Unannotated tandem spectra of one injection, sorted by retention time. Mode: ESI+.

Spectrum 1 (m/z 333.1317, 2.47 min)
peak_mz:
86.0982,123.0425,132.1013,133.0648,137.0546,149.0586,173.1272,197.1195,199.1346,201.1224,282.1230,297.1131,298.1135,333.1316
Abundance:
152,188,122,166,144,547,899,122,125,798,136,999,131,147

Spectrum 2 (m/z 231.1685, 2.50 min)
peak_mz:
86.0961,113.0412,132.1017,143.0770,186.0410,188.0283,190.0951,199.1230,206.1177,207.1275,213.0600,213.0882,226.9674,231.1667
Abundance:
67,76,123,70,112,73,145,95,106,90,73,81,123,999

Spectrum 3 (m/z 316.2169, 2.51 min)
peak_mz:
86.0969,109.1025,129.1003,133.0668,142.1172,157.1326,184.1007,185.1198,192.1073,210.1432,223.0576,296.1968,314.1693,316.2132
Abundance:
336,285,214,160,176,835,218,399,210,160,160,164,495,999

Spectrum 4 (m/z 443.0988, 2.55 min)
peak_mz:
86.0972,116.0728,121.0644,122.0662,205.0934,214.1133,269.0317,270.1502,299.2053,313.1842,314.0951,327.2042,411.1504,441.2443
Abundance:
77,77,999,77,47,159,53,58,51,125,51,110,53,84

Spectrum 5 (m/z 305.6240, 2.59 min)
peak_mz:
86.0947,121.0636,122.0266,123.0779,130.0855,172.1179,180.0638,199.1077,235.1472,241.0996,244.1140,245.1139,286.1358,289.1263
Abundance:
204,999,505,200,457,186,457,245,167,156,234,227,167,178

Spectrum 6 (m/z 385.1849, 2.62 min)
peak_mz:
84.0813,86.1005,123.0551,127.0876,155.0797,157.0203,263.1414,268.1633,309.1280,353.1154,365.1867,366.1421,383.1061,385.1880
Abundance:
172,156,645,175,710,159,616,357,175,250,159,172,198,999

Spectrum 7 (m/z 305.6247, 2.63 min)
peak_mz:
84.0835,121.0648,122.0253,122.0688,130.0852,131.0880,164.0702,180.0643,245.1741,277.0763,283.0732,284.6978,287.1977,295.1330
Abundance:
346,999,547,141,150,122,87,95,91,131,89,101,93,82

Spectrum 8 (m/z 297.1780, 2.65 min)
peak_mz:
126.0978,139.0480,140.0740,144.1213,166.0567,170.0662,179.0300,193.1392,195.0744,212.0859,231.0172,261.1421,279.1218,297.1795
Abundance:
116,552,184,120,116,207,199,124,128,120,128,120,207,999

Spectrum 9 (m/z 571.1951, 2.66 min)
peak_mz:
84.0816,121.0637,130.0854,180.0641,293.1435,295.1230,309.1432,310.1443,391.1152,457.1910,458.1905,489.2205,490.2282,491.2277
Abundance:
44,72,92,107,43,38,649,63,319,141,33,999,177,108

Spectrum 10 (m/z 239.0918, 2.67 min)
peak_mz:
110.0620,130.0619,145.0986,149.0869,155.9352,167.0836,171.0098,211.0736,212.0396,219.0938,224.0860,226.0280,229.0871,239.0897
Abundance:
144,100,132,108,108,140,108,120,132,132,148,120,108,999

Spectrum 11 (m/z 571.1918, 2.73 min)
peak_mz:
121.0634,130.0857,180.0647,199.1045,230.1128,293.1444,309.1419,310.1429,391.1140,415.1834,457.1896,489.2222,490.2156,569.1837
Abundance:
86,115,193,67,99,87,999,188,164,185,163,994,188,84

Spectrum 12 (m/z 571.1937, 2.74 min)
peak_mz:
121.0643,130.0853,180.0624,247.1361,293.1471,309.1410,310.1469,391.1184,415.1873,457.1916,489.2219,490.2232,491.2244,569.1798
Abundance:
276,161,116,55,91,959,68,146,169,168,999,407,75,65

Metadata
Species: Mus musculus
Acquired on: maXis
Preparation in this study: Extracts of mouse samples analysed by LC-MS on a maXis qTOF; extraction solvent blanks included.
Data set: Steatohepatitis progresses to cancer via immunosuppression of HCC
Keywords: HCC, NAFLD, NASH
